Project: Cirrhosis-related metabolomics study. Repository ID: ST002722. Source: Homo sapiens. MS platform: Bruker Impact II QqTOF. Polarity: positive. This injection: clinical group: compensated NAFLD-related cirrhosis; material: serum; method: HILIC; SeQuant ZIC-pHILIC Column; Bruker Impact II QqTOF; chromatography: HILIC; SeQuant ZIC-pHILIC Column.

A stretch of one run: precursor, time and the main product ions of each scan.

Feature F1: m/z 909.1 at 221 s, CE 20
89.1 65
133.1 63
333.1 56
628.5 49
629.6 100
630.6 45

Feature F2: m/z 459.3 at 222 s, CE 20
171.1 35
257.2 100
427.3 97

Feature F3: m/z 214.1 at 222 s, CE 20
170.1 79
185.1 100
214.1 37

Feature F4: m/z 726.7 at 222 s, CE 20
85.1 17
87.0 25
87.1 16
89.1 100
101.1 23
101.1 24
103.1 56
117.1 15
129.1 24
133.1 79
145.1 16
147.1 60
177.1 21
191.1 32
315.1 13
333.1 43

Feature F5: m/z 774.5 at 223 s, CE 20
87.0 14
87.1 22
89.1 100
101.1 13
101.1 18
103.1 47
115.1 15
129.1 13
133.1 68
145.1 13
147.1 37
161.1 14
177.1 22
191.1 25
205.1 16
333.1 18
774.6 14

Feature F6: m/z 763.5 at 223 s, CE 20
87.0 15
87.1 18
89.1 83
101.1 17
101.1 18
103.1 47
115.1 14
117.1 17
133.1 54
145.1 13
147.1 33
159.1 14
161.1 16
177.1 34
191.1 35
333.2 100
334.2 15

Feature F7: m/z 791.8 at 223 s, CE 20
87.0 11
87.1 14
89.1 58
101.1 12
103.1 20
115.1 11
117.1 9
129.1 13
133.1 36
145.1 17
147.1 35
159.1 10
161.1 11
177.1 19
191.1 27
205.1 10
235.2 11
249.2 11
333.2 100
334.2 15
789.6 10

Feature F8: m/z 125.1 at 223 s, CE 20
125.1 100

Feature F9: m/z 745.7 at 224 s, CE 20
73.0 20
73.1 14
85.1 20
87.0 21
89.1 100
101.1 14
101.1 28
103.1 62
115.1 14
117.1 14
129.1 17
131.1 15
133.1 90
147.1 51
159.1 17
161.1 19
177.1 28
191.1 39
235.2 15
249.2 17
333.2 96
334.2 32
745.3 15
745.5 18

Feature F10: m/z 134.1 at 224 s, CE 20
86.1 62
134.1 100

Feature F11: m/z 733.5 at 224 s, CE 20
73.1 15
87.0 21
87.1 22
89.1 100
101.1 19
101.1 19
103.1 51
115.1 14
129.1 15
133.1 70
147.1 40
159.1 14
161.1 13
177.1 28
191.1 35
205.1 13
235.2 14
249.2 16
733.5 19

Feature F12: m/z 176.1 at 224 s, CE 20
113.1 100
